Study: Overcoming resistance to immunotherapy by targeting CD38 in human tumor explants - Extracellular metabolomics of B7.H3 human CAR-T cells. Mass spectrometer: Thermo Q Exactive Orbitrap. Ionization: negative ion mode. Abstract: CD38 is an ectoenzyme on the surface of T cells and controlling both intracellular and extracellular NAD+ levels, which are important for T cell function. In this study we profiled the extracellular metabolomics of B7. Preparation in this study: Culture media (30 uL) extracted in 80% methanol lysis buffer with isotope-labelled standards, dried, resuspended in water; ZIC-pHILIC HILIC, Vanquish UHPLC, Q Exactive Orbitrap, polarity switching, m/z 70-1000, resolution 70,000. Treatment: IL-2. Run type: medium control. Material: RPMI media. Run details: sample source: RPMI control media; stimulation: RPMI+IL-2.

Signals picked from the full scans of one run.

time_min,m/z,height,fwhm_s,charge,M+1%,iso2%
6.45,89.027,1.1e6,7,-,-,-
6.45,128.039,9.8e5,38,-,-,-
6.45,257.077,6.7e5,21,-,-,-
6.45,299.068,6.0e5,23,-,-,-
6.45,319.077,5.4e5,20,-,-,-
6.45,128.043,2.7e5,33,-,-,-
6.47,121.050,2.2e6,7,-,-,-
6.47,283.068,3.6e5,29,-,-,-
6.47,127.996,2.9e5,28,-,-,-
6.47,158.061,2.8e5,43,-,-,-
6.49,142.998,2.3e6,6,-,-,-
6.49,128.030,1.1e6,18,-,-,-
6.49,323.041,6.8e5,14,-,-,-
6.49,224.027,3.8e5,13,-,-,-
6.49,293.068,3.0e5,15,-,-,-
6.50,225.024,1.5e6,13,-,-,-
6.50,251.094,4.5e5,12,-,-,-
6.50,349.125,3.9e5,10,-,-,-
6.50,430.084,3.4e5,20,-,-,-
6.50,190.009,3.3e5,24,-,-,-
6.50,303.001,3.1e5,14,-,-,-
6.52,201.037,5.7e5,35,-,-,-
6.52,128.041,4.6e5,31,-,-,-
6.54,147.047,5.4e5,16,-,-,-
6.54,207.013,2.6e5,13,-,-,-
6.56,128.030,1.2e6,31,-,-,-
6.56,171.027,2.8e5,28,-,-,-
6.58,129.032,5.6e5,30,-,-,-
6.58,301.041,2.9e5,23,-,-,-
6.62,155.001,1.4e6,80,-,-,-
6.62,232.020,3.4e5,27,-,-,-
6.66,202.119,4.7e5,19,-,-,-
6.72,111.008,1.4e6,23,-,-,-
6.76,90.028,1.4e6,7,-,-,-
6.79,142.998,2.8e5,9,-,-,-
6.81,232.924,4.5e5,7,-,-,-
6.81,270.101,3.8e5,59,1,12,-
6.81,271.026,2.9e5,5,-,-,-
6.81,277.073,2.6e5,9,-,-,-
6.83,99.006,6.0e5,46,-,-,-
